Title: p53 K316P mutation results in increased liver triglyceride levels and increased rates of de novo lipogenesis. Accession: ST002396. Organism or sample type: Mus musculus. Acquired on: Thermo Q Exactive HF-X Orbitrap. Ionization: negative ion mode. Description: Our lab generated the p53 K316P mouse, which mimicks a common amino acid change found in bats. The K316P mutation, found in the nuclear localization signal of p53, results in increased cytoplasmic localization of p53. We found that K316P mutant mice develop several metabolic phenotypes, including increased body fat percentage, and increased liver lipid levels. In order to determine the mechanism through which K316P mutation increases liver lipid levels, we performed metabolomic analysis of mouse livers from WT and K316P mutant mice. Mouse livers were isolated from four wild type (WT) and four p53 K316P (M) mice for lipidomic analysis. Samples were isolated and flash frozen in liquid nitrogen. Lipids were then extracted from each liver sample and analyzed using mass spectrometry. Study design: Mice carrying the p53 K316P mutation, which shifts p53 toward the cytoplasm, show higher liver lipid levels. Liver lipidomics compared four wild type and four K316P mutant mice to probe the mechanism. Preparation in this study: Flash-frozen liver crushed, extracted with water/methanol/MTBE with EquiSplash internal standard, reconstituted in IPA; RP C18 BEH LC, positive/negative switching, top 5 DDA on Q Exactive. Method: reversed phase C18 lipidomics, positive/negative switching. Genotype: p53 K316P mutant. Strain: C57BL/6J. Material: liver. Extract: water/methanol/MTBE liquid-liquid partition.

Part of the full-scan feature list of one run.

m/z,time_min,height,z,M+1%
546.2817,3.77,1.8e5,-,-
490.9955,3.77,1.0e5,-,-
348.9914,3.77,9.6e4,-,-
449.0043,3.77,7.1e4,-,-
218.7458,3.80,2.1e5,-,-
532.3416,3.80,1.2e5,-,-
519.0266,3.80,9.8e4,-,-
389.0043,3.80,9.4e4,-,-
308.9977,3.80,9.0e4,-,-
469.0289,3.80,9.0e4,-,-
280.9843,3.80,8.4e4,-,-
442.0191,3.80,7.8e4,-,-
317.0035,3.80,7.8e4,-,-
240.9898,3.80,5.9e4,-,-
312.1725,3.82,1.4e5,-,-
863.6037,3.82,1.2e5,-,-
382.9951,3.82,1.1e5,-,-
301.2175,3.82,8.4e4,-,-
478.9950,3.82,7.5e4,-,-
252.9903,3.82,6.7e4,-,-
492.9917,3.84,1.2e5,-,-
500.0427,3.84,8.8e4,-,-
408.9918,3.84,8.7e4,-,-
350.1259,3.84,7.7e4,-,-
218.7507,3.86,2.1e5,-,-
480.1320,3.86,1.7e5,-,-
489.2783,3.86,1.1e5,-,-
312.9919,3.86,9.5e4,-,-
471.0081,3.86,8.6e4,-,-
376.9850,3.86,7.2e4,-,-
606.4868,3.89,1.5e5,-,-
595.2849,3.89,1.1e5,-,-
479.0146,3.89,1.1e5,-,-
245.0041,3.89,8.8e4,-,-
387.0262,3.89,8.0e4,-,-
412.9857,3.89,7.8e4,-,-
417.0167,3.89,6.6e4,-,-
478.1352,3.91,1.6e5,-,-
864.5213,3.91,1.3e5,-,-
505.0112,3.91,1.0e5,-,-
284.0201,3.91,9.2e4,-,-
669.5068,3.91,7.8e4,-,-
555.3513,3.92,1.4e5,-,-
322.9935,3.92,1.1e5,-,-
458.9896,3.92,1.1e5,-,-
437.0231,3.92,1.0e5,-,-
410.9889,3.92,9.6e4,-,-
862.5264,3.92,7.8e4,-,-
403.0009,3.92,7.3e4,-,-
291.0071,3.92,5.8e4,-,-
862.6073,3.95,3.9e5,1,38
863.5546,3.95,2.6e5,1,33
368.9972,3.95,1.3e5,-,-
523.0018,3.95,1.1e5,-,-
355.0005,3.95,8.7e4,-,-
396.9915,3.95,8.6e4,-,-
621.5054,3.95,8.4e4,-,-
413.0041,3.95,7.1e4,-,-
336.9911,3.95,7.0e4,-,-
497.0961,3.97,1.1e5,-,-
324.9911,3.97,9.8e4,-,-
370.9948,3.97,9.0e4,-,-
509.0047,3.97,8.7e4,-,-
327.0062,3.97,8.4e4,-,-
481.0105,3.99,1.1e5,-,-
421.0106,3.99,9.3e4,-,-
399.0068,3.99,9.1e4,-,-
521.0230,3.99,8.9e4,-,-
363.0068,3.99,8.6e4,-,-
420.9923,3.99,8.1e4,-,-
861.6117,3.99,8.0e4,-,-
526.3524,4.01,1.4e5,-,-
863.6151,4.01,1.4e5,-,-
1202.8386,4.01,1.2e5,-,-
298.9937,4.01,1.1e5,-,-
246.9999,4.01,1.1e5,-,-
307.0002,4.01,1.0e5,-,-
348.9911,4.01,8.8e4,-,-
406.9955,4.01,7.3e4,-,-
392.9970,4.01,7.2e4,-,-
494.3259,4.03,3.7e5,1,30
620.5024,4.03,2.1e5,-,-
466.3312,4.03,1.8e5,-,-
266.9868,4.03,1.5e5,-,-
525.0174,4.03,1.1e5,-,-
1566.9635,4.03,1.1e5,-,-
232.9841,4.03,1.0e5,-,-
340.9840,4.03,8.9e4,-,-
364.9852,4.03,8.0e4,-,-
554.3471,4.05,4.2e5,-,-
361.0099,4.05,8.2e4,-,-
419.0131,4.05,7.7e4,-,-
451.0392,4.05,6.8e4,-,-
843.0653,4.07,1.3e5,-,-
1075.0736,4.07,1.0e5,-,-
284.0202,4.07,9.6e4,-,-
423.0083,4.07,9.5e4,-,-
331.0007,4.07,9.2e4,-,-
344.9975,4.07,8.0e4,-,-
425.2580,4.07,7.6e4,-,-
